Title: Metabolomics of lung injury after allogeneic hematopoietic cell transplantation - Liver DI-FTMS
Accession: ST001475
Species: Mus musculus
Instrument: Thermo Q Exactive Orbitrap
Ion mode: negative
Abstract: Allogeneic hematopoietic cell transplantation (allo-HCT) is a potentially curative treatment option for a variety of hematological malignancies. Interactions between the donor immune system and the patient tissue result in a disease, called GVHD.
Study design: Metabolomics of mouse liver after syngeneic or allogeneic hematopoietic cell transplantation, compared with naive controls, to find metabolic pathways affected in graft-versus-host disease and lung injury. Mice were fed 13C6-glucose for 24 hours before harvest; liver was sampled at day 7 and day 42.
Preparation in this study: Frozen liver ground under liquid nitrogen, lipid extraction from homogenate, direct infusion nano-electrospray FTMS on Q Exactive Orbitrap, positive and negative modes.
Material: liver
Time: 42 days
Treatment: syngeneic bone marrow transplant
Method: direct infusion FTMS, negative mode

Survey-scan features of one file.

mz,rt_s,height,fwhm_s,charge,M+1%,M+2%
776.556,527,6.2e4,54,-,-,-
1206.811,532,9.1e5,399,1,22,-
1205.817,532,6.5e5,399,-,-,-
768.547,532,2.6e5,27,-,-,-
869.568,532,2.0e5,81,-,-,-
1141.822,532,1.2e5,539,-,-,-
250.976,532,7.3e4,97,-,-,-
1566.700,532,6.4e4,70,-,-,-
1336.798,537,8.5e5,399,-,-,-
1236.804,537,2.2e5,399,-,-,-
829.593,537,1.2e5,59,-,-,-
1174.821,537,8.5e4,243,-,-,-
1322.703,537,7.8e4,264,-,-,-
802.517,537,6.8e4,167,-,-,-
767.508,537,5.9e4,38,-,-,-
827.587,543,2.1e5,27,-,-,-
1258.822,543,7.7e4,129,-,-,-
741.528,543,6.8e4,65,-,-,-
1320.706,548,2.5e5,399,-,-,-
916.725,548,8.5e4,75,-,-,-
1524.802,548,7.6e4,97,-,-,-
1554.683,548,7.1e4,92,-,-,-
792.546,548,6.9e4,54,-,-,-
202.079,553,5.8e6,286,-,-,-
1390.806,553,9.8e4,399,-,-,-
831.600,553,7.9e4,54,-,-,-
1224.820,553,7.7e4,97,-,-,-
1410.699,553,7.5e4,86,-,-,-
911.798,553,7.3e4,54,-,-,-
1441.804,553,7.0e4,178,-,-,-
1522.691,553,6.4e4,59,-,-,-
219.176,559,3.9e6,97,-,-,-
1508.716,559,7.2e4,172,-,-,-
750.546,564,5.8e4,43,-,-,-
793.536,575,5.0e5,22,-,-,-
827.586,575,1.9e5,38,-,-,-
743.544,575,6.1e4,32,-,-,-
220.179,580,6.2e5,75,-,-,-
855.600,580,7.0e4,92,-,-,-
792.547,580,6.5e4,44,-,-,-
775.553,580,6.1e4,38,-,-,-
893.738,586,1.0e5,27,-,-,-
848.651,586,7.4e4,86,-,-,-
793.536,613,6.1e5,22,-,-,-
219.176,624,4.1e6,33,-,-,-
